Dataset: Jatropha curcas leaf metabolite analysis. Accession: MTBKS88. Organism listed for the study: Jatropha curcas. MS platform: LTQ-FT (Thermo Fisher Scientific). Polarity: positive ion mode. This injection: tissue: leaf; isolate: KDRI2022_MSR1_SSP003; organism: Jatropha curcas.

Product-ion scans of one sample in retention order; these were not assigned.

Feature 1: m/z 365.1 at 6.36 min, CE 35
(203.1;100);(185.0;64)

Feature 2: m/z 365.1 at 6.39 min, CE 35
(203.1;100);(185.1;65)

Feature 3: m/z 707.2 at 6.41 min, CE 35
(545.1;100);(365.0;89);(424.9;75);(434.9;70);(507.4;50);(408.6;46);(707.0;40);(688.6;39);(361.4;28);(455.0;23);(546.6;18)

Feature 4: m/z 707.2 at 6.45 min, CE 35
(545.2;100);(527.3;78);(632.8;47);(425.2;44);(379.5;35);(594.6;29);(454.8;28);(352.1;23);(616.3;22);(382.2;21);(466.8;20);(365.0;17);(485.2;15);(525.2;14)

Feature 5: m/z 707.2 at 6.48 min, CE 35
(545.3;100);(365.3;82);(425.1;53);(245.1;49);(647.3;31);(454.1;25);(378.4;24);(525.2;21);(689.4;18);(527.4;18);(382.3;14);(304.4;12)

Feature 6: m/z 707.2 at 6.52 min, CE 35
(365.1;100);(484.8;93);(425.1;53);(545.2;40);(508.6;27);(505.1;21);(525.9;20);(381.0;19);(217.2;18);(422.5;18);(440.5;15);(663.8;12);(245.1;12);(687.2;12)

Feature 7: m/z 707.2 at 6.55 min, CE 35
(424.9;100);(454.9;66);(365.1;51);(688.7;50);(274.1;28);(517.3;24);(422.7;17);(381.2;14);(527.2;13);(261.4;13);(304.3;12);(245.0;12);(453.1;11);(494.5;11)

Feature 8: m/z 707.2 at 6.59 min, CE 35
(365.2;100);(425.0;36);(515.1;32);(455.0;21);(688.3;14);(545.2;13);(484.8;13);(535.9;13);(495.2;12);(364.2;9);(481.7;9);(530.9;7);(335.0;6);(620.2;6)

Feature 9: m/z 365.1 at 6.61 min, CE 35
(203.0;100);(185.1;64)

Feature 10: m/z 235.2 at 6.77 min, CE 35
(86.1;100)

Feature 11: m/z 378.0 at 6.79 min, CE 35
(310.0;100)

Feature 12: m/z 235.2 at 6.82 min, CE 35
(86.1;100)
